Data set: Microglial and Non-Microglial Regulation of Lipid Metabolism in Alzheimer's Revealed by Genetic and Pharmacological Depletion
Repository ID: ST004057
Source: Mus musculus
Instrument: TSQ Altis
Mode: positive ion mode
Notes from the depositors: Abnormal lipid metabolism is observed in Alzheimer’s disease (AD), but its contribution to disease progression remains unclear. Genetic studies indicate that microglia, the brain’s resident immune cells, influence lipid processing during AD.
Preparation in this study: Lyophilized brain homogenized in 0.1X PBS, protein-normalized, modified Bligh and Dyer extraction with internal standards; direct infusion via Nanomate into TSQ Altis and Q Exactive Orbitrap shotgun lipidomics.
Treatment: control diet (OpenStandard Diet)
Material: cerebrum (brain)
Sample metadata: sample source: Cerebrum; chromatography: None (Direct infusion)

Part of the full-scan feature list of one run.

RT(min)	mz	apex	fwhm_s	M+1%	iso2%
1.27	903.6	3.5e5	45	-	-
1.27	716.3	2.7e5	14	-	-
1.27	677.0	2.4e5	15	-	-
1.27	937.0	2.0e5	14	-	-
1.27	902.1	1.8e5	6	-	-
1.27	660.3	1.7e5	17	-	-
1.28	852.9	2.6e5	7	-	-
1.28	916.7	2.6e5	36	-	-
1.28	947.8	2.5e5	30	-	-
1.28	891.4	2.3e5	10	-	-
1.28	907.1	2.0e5	5	-	-
1.28	678.3	1.9e5	48	-	-
1.28	962.6	1.8e5	8	-	-
1.28	612.8	1.3e5	11	-	-
1.30	939.6	2.5e5	20	-	-
1.30	936.7	2.3e5	56	-	-
1.30	927.4	2.3e5	9	-	-
1.31	969.9	2.9e5	7	-	-
1.31	886.6	2.8e5	64	84	-
1.31	977.9	2.1e5	34	-	-
1.31	652.1	2.1e5	6	-	-
1.31	951.3	2.1e5	9	-	-
1.31	658.4	1.8e5	27	-	-
1.31	617.9	1.3e5	7	-	-
1.32	952.4	2.6e5	12	-	-
1.32	911.6	2.4e5	10	-	-
1.32	997.8	2.1e5	31	-	-
1.32	894.0	2.0e5	13	-	-
1.32	634.8	1.8e5	19	-	-
1.32	720.3	1.7e5	7	-	-
1.34	993.1	2.1e5	15	-	-
1.34	921.3	2.0e5	14	-	-
1.34	601.8	1.8e5	29	-	-
1.35	910.7	2.5e5	13	-	-
1.35	943.9	2.5e5	40	-	-
1.35	918.7	2.0e5	15	-	-
1.35	643.7	1.6e5	21	-	-
1.35	613.7	1.6e5	14	-	-
1.35	635.7	1.5e5	3	-	-
1.35	665.1	1.4e5	13	-	-
1.36	724.8	7.7e5	6	-	-
1.36	718.6	3.4e5	24	-	-
1.36	941.2	2.5e5	44	87	-
1.36	983.9	2.4e5	25	-	-
1.36	902.6	2.4e5	22	-	-
1.36	988.4	2.4e5	36	-	-
1.36	921.7	2.2e5	11	-	-
1.36	961.9	2.2e5	31	-	-
1.36	615.5	2.1e5	29	-	-
1.36	607.0	1.5e5	19	-	-
1.36	644.2	1.4e5	13	-	-
1.36	620.0	1.2e5	6	-	-
1.38	719.7	3.2e5	23	-	-
1.38	728.6	2.8e5	10	-	-
1.38	875.6	2.5e5	56	-	-
1.38	959.1	2.2e5	26	-	-
1.38	659.6	2.1e5	65	-	-
1.38	609.0	1.9e5	6	-	-
1.38	657.9	1.5e5	26	-	-
1.39	845.0	3.2e5	5	-	-
1.39	826.8	2.9e5	12	-	-
1.39	912.8	2.4e5	33	-	-
1.39	925.1	2.1e5	6	-	-
1.39	974.4	2.1e5	10	-	-
1.39	956.2	2.1e5	32	-	-
1.39	881.1	2.0e5	14	-	-
1.39	649.8	1.7e5	10	-	-
1.39	604.6	1.5e5	3	-	-
1.39	607.8	1.2e5	10	-	-
1.40	993.9	2.4e5	10	-	-
1.40	650.9	2.1e5	6	-	-
1.40	617.4	1.8e5	36	-	-
1.40	671.7	1.7e5	10	-	-
1.40	661.9	1.6e5	6	-	-
1.42	900.6	3.5e5	44	-	-
1.42	729.6	3.1e5	14	-	-
1.42	719.1	2.8e5	18	-	-
1.42	677.3	2.6e5	25	-	-
1.42	879.5	2.5e5	38	-	-
1.42	891.8	2.4e5	18	-	-
1.42	998.9	2.0e5	20	-	-
1.42	933.2	1.9e5	33	-	-
1.42	703.0	1.7e5	5	-	-
1.42	627.0	1.6e5	26	-	-
1.43	750.4	8.6e5	38	-	-
1.43	824.3	4.7e5	10	-	-
1.43	727.3	3.7e5	3	-	-
1.43	714.6	2.5e5	26	-	-
1.43	917.4	2.5e5	29	-	-
1.43	883.2	2.4e5	10	-	-
1.43	646.1	1.7e5	7	-	-
1.43	873.3	1.6e5	4	-	-
1.43	617.0	1.6e5	10	-	-
1.43	614.3	1.4e5	18	-	-
1.44	823.1	5.1e5	9	-	-
1.44	915.9	2.9e5	26	-	-
1.44	908.0	2.5e5	26	-	-
1.44	996.7	2.5e5	12	-	-
1.44	926.5	2.3e5	52	-	-
1.44	920.1	2.1e5	9	-	-
1.44	618.9	2.0e5	10	-	-
1.44	942.4	2.0e5	15	-	-
1.44	640.4	1.8e5	34	-	-
1.44	983.1	1.4e5	6	-	-
1.46	858.1	2.9e5	7	-	-
1.46	653.9	2.8e5	9	-	-
1.46	863.7	2.7e5	52	-	-
1.46	931.7	2.6e5	21	-	-
1.46	889.6	2.3e5	15	-	-
1.46	912.3	2.3e5	14	-	-
1.46	686.2	2.0e5	10	-	-
1.46	962.3	1.7e5	5	-	-
1.47	972.4	3.0e5	30	90	-
1.47	894.7	2.6e5	31	-	-
1.47	973.9	2.2e5	35	-	-
1.47	646.6	2.1e5	30	-	-
1.47	618.4	2.0e5	27	-	-
1.47	939.2	2.0e5	8	-	-
1.47	875.1	1.9e5	28	-	-
1.47	949.5	1.9e5	28	-	-
1.47	614.6	1.8e5	28	-	-
1.48	629.5	3.0e5	36	-	-
1.48	984.7	2.2e5	35	-	-
1.48	945.3	2.2e5	18	-	-
1.48	609.8	1.5e5	12	-	-
1.50	852.3	3.0e5	5	-	-
1.50	892.7	2.9e5	31	-	-
1.50	954.8	2.4e5	20	-	-
1.50	930.0	2.2e5	12	-	-
1.50	977.6	2.1e5	18	-	-
1.50	638.3	1.8e5	16	-	-
1.51	899.6	5.6e5	63	-	-
1.51	876.5	3.3e5	47	-	-
1.51	720.2	2.8e5	12	-	-
1.51	866.0	2.7e5	14	-	-
1.51	868.5	2.4e5	38	-	-
1.52	750.9	3.8e5	14	-	-
1.52	915.6	2.8e5	18	-	-
1.52	868.8	2.8e5	6	-	-
1.52	874.3	2.7e5	19	-	-
1.52	715.7	2.4e5	28	-	-
1.52	987.5	2.3e5	34	-	-
1.52	960.7	2.3e5	18	-	-
1.52	975.2	2.3e5	19	-	-
1.52	643.4	1.3e5	11	-	-
1.54	918.8	2.5e5	17	87	-
1.54	920.5	2.4e5	19	-	-
1.54	930.4	2.3e5	15	-	-
1.54	968.2	2.2e5	14	-	-
1.54	973.4	2.2e5	17	-	-
1.54	986.9	2.0e5	10	-	-
1.54	928.1	1.7e5	12	-	-
1.54	640.9	1.7e5	11	-	-
1.54	666.1	1.6e5	14	-	-
1.55	675.6	6.9e5	8	48	-
1.55	825.6	4.7e5	25	-	-
1.55	603.5	2.9e5	28	-	-
1.55	935.7	2.6e5	30	-	-
1.55	976.6	2.3e5	28	-	-
1.55	950.3	2.3e5	25	-	-
1.55	649.4	1.9e5	35	-	-
1.56	744.6	4.9e5	75	-	-
1.56	897.2	3.4e5	24	-	-
1.56	895.9	2.9e5	13	-	-
1.56	728.5	2.8e5	21	-	-
1.56	870.2	2.7e5	20	-	-
1.56	948.9	2.7e5	20	-	-
1.56	953.1	2.7e5	31	-	-
1.56	976.2	2.4e5	12	-	-
1.56	966.7	2.4e5	42	-	-
1.56	933.9	2.3e5	16	-	-
1.56	997.2	2.0e5	15	-	-
1.56	671.4	1.9e5	34	-	-
1.56	634.0	1.9e5	13	-	-
1.56	983.1	1.7e5	10	-	-
1.58	601.3	3.8e5	21	47	-
1.58	621.3	3.3e5	31	-	-
1.58	661.4	2.5e5	6	-	-
1.58	992.7	2.4e5	23	-	-
1.58	907.0	2.3e5	18	-	-
1.58	922.1	2.3e5	37	-	-
1.58	868.0	2.3e5	35	-	-
1.58	955.2	2.2e5	14	-	-
1.58	678.7	2.1e5	15	-	-
1.58	994.8	2.0e5	17	-	-
1.58	625.9	1.7e5	13	-	-
1.59	730.4	7.3e5	14	-	-
1.59	729.2	2.5e5	9	-	-
1.59	983.5	2.5e5	28	-	-
1.59	921.5	2.3e5	20	-	-
1.59	965.0	1.9e5	12	-	-
1.59	613.4	1.9e5	46	-	-
1.59	604.6	1.8e5	6	-	-
1.59	656.1	1.6e5	15	-	-
1.59	664.3	1.4e5	15	-	-
1.59	611.8	1.4e5	20	-	-
1.60	710.3	9.5e5	11	-	-
1.60	826.5	5.0e5	26	-	-
1.60	971.7	2.7e5	16	-	-
1.60	938.4	2.6e5	12	-	-
1.60	882.7	2.5e5	13	-	-
1.60	890.1	2.4e5	5	-	-
1.60	715.2	2.4e5	16	-	-
1.60	998.0	2.3e5	19	-	-
1.60	958.8	2.3e5	15	-	-
1.60	632.7	2.2e5	20	-	-
1.60	652.5	2.2e5	17	-	-
1.60	888.2	2.2e5	26	-	-
1.60	934.7	2.2e5	37	-	-
1.60	931.2	2.2e5	16	-	-
1.60	713.0	2.2e5	12	-	-
1.60	616.5	1.6e5	12	-	-
1.60	610.0	1.2e5	16	-	-
1.62	746.6	1.2e6	19	-	-
1.62	914.1	4.6e5	8	-	-
1.62	897.7	3.6e5	12	-	-
1.62	645.7	2.6e5	14	-	-
1.62	902.9	2.5e5	23	-	-
1.62	905.5	2.4e5	29	-	-
1.62	959.8	2.3e5	17	-	-
1.62	686.6	2.3e5	30	-	-
1.62	979.6	2.3e5	5	-	-
1.62	955.7	2.2e5	13	-	-
1.62	918.4	2.2e5	13	-	-
1.62	990.4	2.2e5	16	-	-
1.62	993.6	2.1e5	22	-	-
1.62	954.2	2.1e5	17	-	-
1.62	615.1	2.0e5	23	-	-
1.62	619.4	1.8e5	35	-	-
1.62	626.6	1.5e5	10	-	-
1.62	686.0	1.5e5	14	-	-
1.62	608.4	1.4e5	16	-	-
1.63	872.6	3.1e5	47	-	-
1.63	866.6	3.1e5	21	-	-
1.63	690.9	2.7e5	22	-	-
1.63	946.5	2.4e5	22	-	-
1.63	941.2	2.2e5	11	-	-
1.63	995.9	2.2e5	22	92	-
1.63	926.8	2.1e5	16	-	-
1.63	935.0	2.0e5	12	-	-
1.63	948.5	2.0e5	29	-	-
1.63	961.6	1.9e5	14	-	-
1.63	636.1	1.5e5	17	-	-
1.63	911.1	1.4e5	6	-	-
1.64	750.9	5.2e5	7	-	-
1.64	895.1	3.2e5	17	-	-
1.64	867.6	2.8e5	54	-	-
1.64	882.2	2.7e5	10	-	-
1.64	884.2	2.6e5	24	-	-
1.64	603.9	2.4e5	18	-	-
1.64	910.6	2.4e5	12	-	-
1.64	605.4	2.4e5	25	-	-
1.64	901.1	2.4e5	9	-	-
1.64	877.4	2.4e5	18	-	-
1.64	967.5	2.3e5	13	-	-
1.64	881.4	2.3e5	12	-	-
1.64	908.6	2.2e5	18	-	-
1.64	909.5	2.2e5	40	-	-
1.64	637.5	2.0e5	21	-	-
1.64	618.9	1.9e5	11	-	-
1.64	617.6	1.7e5	10	-	-
1.64	628.2	1.7e5	12	-	-
1.64	643.0	1.3e5	24	-	-
1.64	620.1	1.3e5	11	-	-
1.66	851.7	3.4e5	13	-	-
1.66	721.0	3.0e5	26	-	-
1.66	657.5	2.0e5	41	67	-
1.66	610.8	1.3e5	26	-	-
1.67	689.3	2.9e5	18	-	-
1.67	956.5	2.3e5	13	-	-
1.67	603.0	2.2e5	6	-	-
1.67	981.3	1.9e5	16	-	-
1.67	642.5	1.6e5	29	-	-
1.67	616.6	1.3e5	8	-	-
1.68	687.3	3.7e5	13	-	-
1.68	667.3	2.6e5	7	-	-
1.68	624.5	2.6e5	14	-	-
1.68	930.9	2.3e5	9	-	-
1.68	883.7	2.1e5	9	-	-
1.68	691.7	2.0e5	4	-	-
1.68	949.8	1.9e5	7	-	-
1.68	930.0	1.8e5	5	-	-
1.68	951.8	1.7e5	18	-	-
1.70	974.3	2.6e5	8	84	-
1.70	877.8	2.6e5	18	-	-
1.70	884.9	2.4e5	11	-	-
1.70	891.5	2.3e5	6	-	-
1.70	906.2	2.2e5	9	-	-
1.70	998.6	2.2e5	6	-	-
1.70	917.0	2.1e5	5	-	-
1.70	923.0	1.7e5	6	-	-
1.70	958.3	1.6e5	6	-	-
1.70	946.1	1.5e5	6	-	-
1.70	640.6	1.3e5	9	-	-
1.71	831.6	4.7e5	93	-	-
1.71	733.6	4.4e5	7	-	-
1.71	744.6	4.0e5	6	-	-
1.71	827.6	3.5e5	18	-	-
1.71	856.3	3.3e5	6	-	-
1.71	985.9	2.7e5	14	-	-
1.71	947.5	2.6e5	14	-	-
1.71	874.7	2.6e5	13	-	-
1.71	911.9	2.4e5	15	-	-
1.71	867.9	2.4e5	3	-	-
1.71	879.8	2.3e5	24	-	-
1.71	961.0	2.2e5	6	-	-
1.71	651.1	2.1e5	7	-	-
1.71	950.3	2.1e5	5	-	-
1.71	678.3	2.0e5	18	-	-
1.71	638.7	1.9e5	34	-	-
1.71	980.1	1.8e5	6	-	-
1.71	936.2	1.7e5	10	-	-
1.71	628.7	1.5e5	24	-	-
1.71	619.7	1.3e5	6	-	-
1.72	914.9	4.1e5	33	-	-
1.72	716.7	3.0e5	45	-	-
1.72	880.4	2.7e5	5	-	-
1.72	861.8	2.7e5	17	-	-
1.72	892.2	2.5e5	8	-	-
1.72	929.6	2.4e5	17	-	-
1.72	996.4	2.3e5	10	-	-
1.72	962.3	2.3e5	14	71	-
1.72	648.4	2.2e5	33	-	-
1.72	615.7	2.1e5	13	-	-
1.72	919.8	2.1e5	13	-	-
1.72	609.4	2.0e5	14	-	-
1.72	604.4	2.0e5	22	-	-
1.72	960.3	2.0e5	4	-	-
1.72	633.6	2.0e5	10	-	-
1.72	995.4	1.9e5	19	-	-
1.72	963.7	1.9e5	16	-	-
1.72	928.1	1.9e5	5	88	-
1.72	909.3	1.9e5	6	-	-
1.72	610.5	1.7e5	14	-	-
1.72	665.4	1.7e5	13	-	-
1.72	606.6	1.6e5	21	-	-
1.72	642.0	1.6e5	5	-	-
1.72	926.1	1.5e5	9	-	-
1.72	611.3	1.5e5	8	-	-
1.72	987.8	1.4e5	5	-	-
1.74	730.6	7.1e5	8	-	-
1.74	898.4	2.9e5	6	-	-
1.74	890.5	2.7e5	37	-	-
1.74	719.4	2.7e5	10	-	-
1.74	913.1	2.7e5	6	-	-
1.74	980.9	2.4e5	6	91	-
1.74	991.3	2.3e5	34	98	-
1.74	904.2	2.2e5	7	-	-
1.74	966.3	2.1e5	6	-	-
1.74	729.8	2.0e5	5	-	-
1.74	661.3	1.9e5	4	-	-
1.74	943.6	1.9e5	12	92	-
1.74	956.0	1.8e5	6	-	-
1.74	660.1	1.7e5	6	-	-
1.74	976.0	1.6e5	2	-	-
1.74	617.2	1.4e5	5	-	-
1.75	718.8	3.0e5	4	-	-
1.75	971.2	3.0e5	39	-	-
1.75	936.7	2.7e5	3	65	-
1.75	885.8	2.6e5	12	74	-
1.75	720.5	2.5e5	14	-	-
1.75	859.1	2.3e5	3	-	-
1.75	985.0	2.2e5	7	-	-
1.75	663.4	2.1e5	31	-	-
1.75	957.9	2.1e5	20	-	-
1.75	635.2	1.9e5	17	-	-
1.75	969.8	1.8e5	6	-	-
1.75	889.2	1.7e5	11	-	-
1.75	714.1	1.7e5	3	-	-
1.75	933.9	1.6e5	2	-	-
1.75	932.2	1.5e5	5	-	-
1.75	645.0	1.5e5	6	-	-
1.76	899.3	3.3e5	4	-	-
1.76	970.6	2.9e5	5	-	-
1.76	902.5	2.9e5	7	62	-
1.79	734.5	5.3e6	6	46	-
1.79	810.6	2.3e6	9	-	-
1.79	688.4	5.0e5	11	-	-
1.80	760.6	1.1e7	9	52	-
1.82	674.4	7.5e6	6	41	10
